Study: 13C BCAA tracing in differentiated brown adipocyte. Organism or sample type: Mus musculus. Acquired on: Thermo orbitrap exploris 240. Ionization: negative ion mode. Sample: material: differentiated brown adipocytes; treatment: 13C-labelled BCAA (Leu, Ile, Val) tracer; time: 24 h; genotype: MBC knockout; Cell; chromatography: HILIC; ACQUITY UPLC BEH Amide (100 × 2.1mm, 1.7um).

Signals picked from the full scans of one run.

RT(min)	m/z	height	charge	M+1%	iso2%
2.54	401.2404	3.7e5	-	-	-
2.54	231.0276	3.0e5	-	-	-
2.54	251.0152	8.5e4	-	-	-
2.55	90.0187	5.1e5	-	-	-
2.55	242.1763	4.4e5	-	-	-
2.56	202.0707	4.0e5	-	-	-
2.56	162.9399	1.9e5	-	-	-
2.56	126.9051	9.7e4	-	-	-
2.56	281.0880	9.1e4	-	-	-
2.56	295.1037	7.2e4	-	-	-
2.58	289.0332	7.5e5	1	18	-
2.58	202.0714	6.4e5	-	-	-
2.58	264.0127	3.9e5	-	-	-
2.58	113.9914	3.5e5	-	-	-
2.58	340.0104	1.3e5	-	-	-
2.58	193.0256	1.2e5	-	-	-
2.58	338.0416	8.6e4	-	-	-
2.58	135.0663	8.6e4	-	-	-
2.58	298.1775	6.8e4	-	-	-
2.59	426.2610	2.0e5	-	-	-
2.59	278.0520	1.6e5	-	-	-
2.59	197.9424	7.8e4	-	-	-
2.59	166.0227	7.6e4	-	-	-
2.61	222.9643	8.4e5	-	-	-
2.61	195.0876	3.8e5	-	-	-
2.61	281.9845	2.6e5	-	-	-
2.61	399.0306	1.6e5	-	-	-
2.61	305.0071	1.4e5	-	-	-
2.61	172.9897	1.0e5	-	-	-
2.61	348.9896	1.0e5	-	-	-
2.61	322.0466	9.6e4	-	-	-
2.62	202.0730	9.2e5	-	-	-
2.62	203.0743	5.8e5	-	-	-
2.62	203.0857	4.5e5	-	-	-
2.62	231.9436	3.7e5	-	-	-
2.62	79.9573	2.6e5	-	-	-
2.62	162.9399	2.3e5	-	-	-
2.62	187.9605	1.7e5	-	-	-
2.62	228.0451	1.4e5	-	-	-
2.62	275.0458	1.2e5	-	-	-
2.62	270.0886	1.2e5	-	-	-
2.62	392.9191	1.1e5	-	-	-
2.62	200.0169	1.0e5	-	-	-
2.62	161.9136	9.6e4	-	-	-
2.62	253.0402	9.2e4	-	-	-
2.62	290.9690	8.3e4	-	-	-
2.62	247.9176	8.1e4	-	-	-
2.62	275.0539	7.9e4	-	-	-
2.62	401.8985	7.3e4	-	-	-
2.62	408.8932	6.8e4	-	-	-
2.64	203.0854	4.3e5	-	-	-
2.64	307.9420	2.4e5	-	-	-
2.64	316.9213	1.8e5	-	-	-
2.64	225.0436	1.4e5	-	-	-
2.64	736.0064	1.4e5	-	-	-
2.64	201.0709	1.1e5	-	-	-
2.64	160.9413	8.7e4	-	-	-
2.64	323.9160	8.1e4	-	-	-
2.65	509.2886	2.3e5	-	-	-
2.65	300.9880	2.0e5	1	26	-
2.65	263.9587	1.1e5	-	-	-
2.65	323.1979	9.1e4	-	-	-
2.65	243.8995	8.1e4	-	-	-
2.65	263.0638	7.3e4	-	-	-
2.65	283.0421	6.9e4	-	-	-
2.67	212.9807	9.1e5	1	14	9
2.67	223.0824	6.0e5	-	-	-
2.67	195.9454	2.1e5	-	-	-
2.67	207.9535	1.4e5	-	-	-
2.67	80.9652	1.1e5	-	-	-
2.67	154.0371	9.7e4	-	-	-
2.67	173.0400	8.1e4	-	-	-
2.67	383.9399	8.1e4	-	-	-
2.68	247.9847	6.5e5	1	11	-
2.68	136.0882	2.6e5	-	-	-
2.68	499.2928	1.7e5	-	-	-
2.68	432.9766	1.5e5	-	-	-
2.68	223.0462	9.8e4	-	-	-
2.68	384.0980	9.2e4	-	-	-
2.68	265.0113	7.9e4	-	-	-
2.68	167.8366	6.9e4	-	-	-
2.69	131.0714	1.0e6	1	11	-
2.69	133.0781	7.1e5	-	-	-
2.69	171.0430	2.4e5	-	-	-
2.69	293.0418	1.9e5	-	-	-
2.69	215.0329	1.3e5	-	-	-
2.69	357.9822	1.3e5	-	-	-
2.69	356.1712	1.0e5	-	-	-
2.69	204.9467	8.9e4	-	-	-
2.69	202.9771	7.8e4	-	-	-
2.69	273.1652	7.4e4	-	-	-
2.71	195.0876	8.4e5	1	8	-
2.71	182.0403	8.0e5	-	-	-
2.71	203.0743	4.7e5	-	-	-
2.71	247.0896	3.6e5	-	-	-
2.71	139.9825	2.8e5	-	-	-
2.71	86.0249	2.4e5	-	-	-
2.71	239.0773	2.1e5	-	-	-
2.71	298.9627	1.6e5	-	-	-
2.71	238.9384	1.4e5	-	-	-
2.71	255.9684	1.4e5	-	-	-
2.71	124.9841	1.3e5	-	-	-
2.71	250.0570	1.3e5	-	-	-
2.71	391.9820	1.2e5	-	-	-
2.71	202.0470	9.5e4	-	-	-
2.71	309.1194	7.0e4	-	-	-
2.72	498.2896	4.1e5	-	-	-
2.72	182.9966	2.2e5	-	-	-
2.72	185.0222	1.6e5	-	-	-
2.72	510.2921	8.8e4	-	-	-
2.72	229.9451	8.3e4	-	-	-
2.72	339.1293	7.8e4	-	-	-
2.72	297.9584	7.4e4	-	-	-
2.72	224.0858	7.2e4	-	-	-
2.72	115.9990	7.0e4	-	-	-
2.74	202.0850	9.4e5	-	-	-
2.74	202.0888	3.3e5	1	15	-
2.74	203.0864	3.1e5	-	-	-
2.74	202.0674	2.6e5	-	-	-
2.74	113.9914	2.4e5	-	-	-
2.74	165.0782	2.0e5	-	-	-
2.74	202.0906	2.0e5	-	-	-
2.74	332.8954	9.8e4	-	-	-
2.74	407.9559	8.9e4	-	-	-
2.74	200.0170	8.0e4	-	-	-
2.74	203.0493	7.5e4	-	-	-
2.74	280.9231	7.2e4	-	-	-
2.75	163.0400	2.1e5	-	-	-
2.75	237.0553	1.9e5	-	-	-
2.75	280.0675	1.2e5	-	-	-
2.75	87.0233	1.2e5	-	-	-
2.75	241.0696	8.1e4	-	-	-
2.75	134.0471	7.3e4	-	-	-
2.77	105.0194	2.4e5	-	-	-
2.77	267.0723	2.4e5	-	-	-
2.77	114.9948	1.6e5	-	-	-
2.77	202.0940	1.3e5	-	-	-
2.77	229.0204	1.0e5	-	-	-
2.77	341.0404	9.4e4	-	-	-
2.77	87.0427	7.2e4	-	-	-
2.78	177.0227	3.7e5	-	-	-
2.78	87.0138	3.3e5	-	-	-
2.78	322.9789	2.4e5	-	-	-
2.78	79.9573	1.9e5	-	-	-
2.78	86.9894	1.4e5	-	-	-
2.78	285.1194	1.1e5	-	-	-
2.78	202.0360	9.1e4	-	-	-
2.78	197.0006	7.5e4	-	-	-
2.80	176.0023	2.8e5	-	-	-
2.80	202.0594	9.2e4	-	-	-
2.80	411.1506	8.8e4	-	-	-
2.80	340.1244	8.0e4	-	-	-
2.80	201.9064	7.6e4	-	-	-
2.81	253.0315	1.6e5	-	-	-
2.81	483.2729	1.1e5	-	-	-
2.81	116.0354	1.0e5	-	-	-
2.81	482.2607	1.0e5	-	-	-
2.81	309.0115	7.4e4	-	-	-
2.83	202.0731	7.0e5	-	-	-
2.83	84.0091	3.2e5	-	-	-
2.83	417.0027	2.5e5	1	25	-
2.83	254.9655	2.5e5	-	-	-
2.83	202.0648	1.3e5	-	-	-
2.83	285.0104	9.1e4	-	-	-
2.84	237.0617	5.8e5	1	11	-
2.84	144.9674	5.3e5	-	-	-
2.84	203.0743	4.3e5	-	-	-
2.84	163.0401	2.4e5	-	-	-
2.84	113.9914	2.3e5	-	-	-
2.84	272.9932	1.3e5	-	-	-
2.84	364.9631	1.0e5	-	-	-
2.84	161.0455	1.0e5	-	-	-
2.84	257.0154	8.7e4	-	-	-
2.84	451.2831	8.2e4	-	-	-
2.84	222.9533	7.0e4	-	-	-
2.85	294.0833	1.0e6	1	15	-
2.85	202.0865	7.4e5	-	-	-
2.85	269.0628	5.7e5	1	10	-
2.85	481.2573	3.0e5	-	-	-
2.85	203.0869	2.3e5	-	-	-
2.85	289.9023	9.0e4	-	-	-
2.85	279.0724	7.8e4	-	-	-
2.85	280.0328	7.8e4	-	-	-
2.85	339.9424	7.1e4	-	-	-
2.87	242.0438	5.3e5	-	-	-
2.87	244.0408	1.6e5	-	-	-
2.87	184.9858	1.3e5	-	-	-
2.88	240.0362	3.8e5	-	-	-
2.88	99.0087	3.2e5	-	-	-
2.88	114.0197	2.9e5	-	-	-
2.88	279.0100	1.8e5	-	-	-
2.88	323.1074	1.4e5	-	-	-
2.88	212.0412	9.0e4	-	-	-
2.88	243.0762	7.9e4	-	-	-
2.90	131.0714	8.8e5	-	-	-
2.90	315.1395	2.0e5	-	-	-
2.90	147.0663	1.5e5	-	-	-
2.91	307.0299	3.0e5	1	10	-
2.91	225.9268	1.4e5	-	-	-
2.91	218.9887	1.0e5	-	-	-
2.93	418.0688	8.4e4	-	-	-
2.93	230.0242	8.3e4	-	-	-
2.93	103.0037	7.5e4	-	-	-
2.94	283.1037	8.2e5	1	14	-
2.94	244.9981	2.4e5	-	-	-
2.94	165.0054	1.6e5	-	-	-
2.94	219.0947	1.4e5	-	-	-
2.94	366.9865	9.6e4	-	-	-
2.94	200.0809	8.1e4	-	-	-
2.94	339.9675	7.1e4	-	-	-
2.96	177.0405	8.3e5	1	8	-
2.96	282.0094	4.2e5	-	-	-
2.96	90.0826	2.6e5	-	-	-
2.96	345.0935	2.1e5	-	-	-
2.96	254.9905	1.7e5	-	-	-
2.96	127.0013	1.7e5	-	-	-
2.96	251.0151	1.6e5	-	-	-
2.96	154.0259	1.0e5	-	-	-
2.97	91.0400	2.5e5	-	-	-
2.97	149.0278	2.2e5	-	-	-
2.97	106.0411	2.1e5	-	-	-
2.97	173.0819	1.4e5	-	-	-
2.97	172.0857	6.8e4	-	-	-
2.98	159.0299	7.1e5	-	-	-
2.98	122.0725	6.3e5	-	-	-
2.98	113.9914	1.7e5	-	-	-
2.98	279.0349	1.6e5	-	-	-
2.98	241.0930	1.5e5	-	-	-
2.98	198.0288	1.4e5	-	-	-
2.98	251.0775	1.1e5	-	-	-
3.00	177.0405	9.7e5	1	7	-
3.00	262.0570	1.4e5	-	-	-
3.00	239.9702	9.2e4	-	-	-
3.01	257.0781	7.6e5	1	21	-
3.01	117.0194	7.4e5	-	-	-
3.01	156.9909	3.6e5	-	-	-
3.01	163.0401	9.7e4	-	-	-
3.01	143.0714	9.4e4	-	-	-
3.01	248.0803	8.3e4	-	-	-
3.02	320.0738	6.1e5	1	12	-
3.02	293.0548	3.7e5	1	12	30
3.02	75.0362	1.8e5	-	-	-
3.02	332.1466	1.1e5	-	-	-
3.02	238.0934	9.7e4	-	-	-
3.04	237.0437	7.0e4	-	-	-
3.05	202.0826	5.9e5	-	-	-
3.05	199.0381	3.3e5	-	-	-
3.05	204.0756	2.6e5	-	-	-
3.05	129.0194	2.1e5	-	-	-
3.05	265.0751	1.0e5	-	-	-
3.05	201.0349	1.0e5	-	-	-
3.05	207.0500	8.2e4	-	-	-
3.05	232.0707	8.1e4	-	-	-
3.05	365.1173	7.5e4	-	-	-
3.05	318.1674	6.8e4	-	-	-
3.06	117.0558	7.4e5	1	6	-
3.06	281.0893	2.2e5	-	-	-
3.06	300.1205	1.9e5	-	-	-
3.06	121.0692	1.7e5	-	-	-
3.06	158.0612	1.1e5	-	-	-
3.06	72.0091	1.1e5	-	-	-
3.06	225.0771	7.8e4	-	-	-
3.06	180.0304	7.7e4	-	-	-
3.08	204.0666	8.2e5	1	11	-
3.08	99.0088	4.6e5	-	-	-
3.08	287.0862	3.4e5	-	-	-
3.08	119.0170	2.3e5	1	15	-
3.08	143.9915	2.0e5	-	-	-
3.08	85.0295	1.6e5	-	-	-
3.08	300.0397	1.5e5	-	-	-
3.08	267.1087	1.5e5	-	-	-
3.08	243.0962	1.5e5	-	-	-
3.08	166.0146	1.3e5	-	-	-
3.08	503.2070	9.8e4	-	-	-
3.08	259.0437	7.6e4	-	-	-
3.08	113.0357	7.1e4	-	-	-
3.09	149.0456	7.1e5	-	-	-
3.09	190.0180	2.1e5	-	-	-
3.09	169.0618	1.5e5	-	-	-
3.09	254.9612	1.4e5	-	-	-
3.09	235.9738	1.1e5	-	-	-
3.09	147.0299	6.8e4	-	-	-
3.10	389.1150	2.6e5	1	20	-
3.10	232.9248	2.1e5	-	-	-
3.10	156.0014	1.4e5	-	-	-
3.10	485.1602	1.3e5	1	28	-
3.10	101.9809	8.0e4	-	-	-
3.10	310.9022	7.4e4	-	-	-
3.12	370.1075	6.3e5	-	-	-
3.12	223.0201	2.5e5	-	-	-
3.12	403.1000	1.8e5	-	-	-
3.12	392.0895	1.6e5	-	-	-
3.13	172.9579	6.3e5	-	-	-
3.13	267.0908	1.3e5	-	-	-
3.13	299.0063	8.9e4	-	-	-
3.13	136.9913	8.8e4	-	-	-
3.15	209.0667	6.0e5	1	8	-
3.15	131.0350	3.3e5	-	-	-
3.15	113.0245	2.5e5	-	-	-
3.15	101.0244	1.8e5	-	-	-
3.15	104.0619	1.4e5	-	-	-
3.15	103.0586	1.3e5	-	-	-
3.15	391.2850	1.0e5	-	-	-
3.15	154.9474	9.5e4	-	-	-
3.15	99.0451	7.5e4	-	-	-
3.15	206.9944	7.1e4	-	-	-
3.15	305.0234	7.1e4	-	-	-
3.16	179.0381	3.6e5	-	-	-
3.16	71.0139	3.3e5	-	-	-
3.16	209.9690	3.2e5	-	-	-
3.16	196.9943	1.2e5	-	-	-
3.16	148.0518	7.2e4	-	-	-
3.17	201.0257	4.0e5	-	-	-
3.17	232.9791	1.1e5	-	-	-
3.17	314.9280	1.1e5	-	-	-
3.17	236.9924	8.1e4	-	-	-
3.19	181.0718	2.3e5	-	-	-
3.19	121.0507	2.2e5	-	-	-
3.19	341.1449	2.1e5	1	14	-
3.19	129.0558	1.7e5	-	-	-
3.19	113.9914	1.3e5	-	-	-
3.19	109.0408	1.1e5	-	-	-
3.19	223.0588	8.9e4	-	-	-
3.20	187.0194	1.4e5	-	-	-
3.20	204.9245	1.3e5	-	-	-
3.20	190.0258	7.2e4	-	-	-
3.21	97.0659	2.6e5	-	-	-
3.21	167.8364	1.6e5	-	-	-
3.21	159.1027	8.1e4	-	-	-
3.23	94.9251	9.4e5	-	-	-
3.23	185.0223	4.6e5	-	-	-
3.23	116.9725	4.4e5	-	-	-
3.23	177.9056	1.4e5	-	-	-
3.23	135.9210	1.3e5	-	-	-
3.23	365.0705	1.2e5	-	-	-
3.23	179.9026	7.9e4	-	-	-
3.23	198.9078	7.7e4	-	-	-
3.23	331.1169	7.5e4	-	-	-
3.24	223.0824	6.8e5	1	8	-
3.24	121.9441	3.9e5	-	-	-
3.24	304.1127	3.6e5	1	17	-
3.24	171.8887	1.9e5	-	-	-
3.24	344.1194	1.9e5	-	-	-
3.24	192.9586	1.8e5	-	-	-
3.24	247.0218	1.6e5	-	-	-
3.24	182.9500	1.6e5	-	-	-
3.24	118.9696	1.4e5	-	-	-
3.24	199.0017	1.3e5	-	-	-
3.24	173.8857	1.3e5	-	-	-
3.24	157.0273	1.3e5	-	-	-
3.24	371.1110	1.0e5	-	-	-
3.24	193.0256	7.4e4	-	-	-
3.24	194.9556	7.3e4	-	-	-
3.26	317.1011	6.8e5	1	12	28
3.26	226.0125	3.5e5	-	-	-
3.26	128.9992	3.4e5	-	-	-
3.26	152.8837	3.2e5	-	-	-
3.26	150.8867	3.2e5	-	-	-
3.26	498.2897	3.1e5	1	26	-
3.26	260.0348	2.4e5	1	24	-
3.26	173.0041	2.1e5	-	-	-
3.26	161.0357	1.5e5	-	-	-
3.26	223.0289	1.4e5	-	-	-
3.26	210.8423	1.3e5	-	-	-
3.26	301.0698	1.2e5	-	-	-
3.26	225.0260	1.1e5	-	-	-
3.26	208.8454	1.1e5	-	-	-
3.26	228.0096	1.1e5	-	-	-
3.26	154.8808	9.5e4	-	-	-
3.26	329.1529	9.5e4	-	-	-
3.26	226.0571	9.5e4	-	-	-
3.26	228.0283	9.4e4	-	-	-
3.26	214.0292	9.1e4	-	-	-
3.26	237.1013	9.0e4	-	-	-
3.26	168.8576	9.0e4	-	-	-
3.26	268.8012	8.9e4	-	-	-
3.26	168.9142	8.5e4	-	-	-
3.26	220.9711	8.1e4	-	-	-
3.26	321.0917	7.8e4	-	-	-
3.26	340.0887	6.9e4	-	-	-
3.26	367.1077	6.9e4	-	-	-
3.27	323.1074	7.8e5	-	-	-
3.27	182.9301	6.9e5	1	12	38
3.27	96.9221	4.4e5	-	-	-
3.27	130.9573	3.8e5	-	-	-
3.27	165.0768	3.7e5	-	-	-
3.27	359.0834	2.7e5	-	-	-
3.27	130.9963	2.2e5	-	-	-
3.27	165.8374	1.7e5	-	-	-
3.27	229.0121	1.6e5	-	-	-
3.27	132.9544	1.5e5	-	-	-
3.27	481.2574	1.4e5	-	-	-
3.27	98.9668	1.1e5	-	-	-
3.27	166.8605	1.1e5	-	-	-
3.27	311.1018	9.9e4	-	-	-
3.27	256.9943	8.6e4	-	-	-
3.27	204.8254	8.6e4	-	-	-
3.27	162.8425	8.3e4	-	-	-
3.27	211.0018	8.2e4	-	-	-
3.27	254.9972	7.9e4	-	-	-
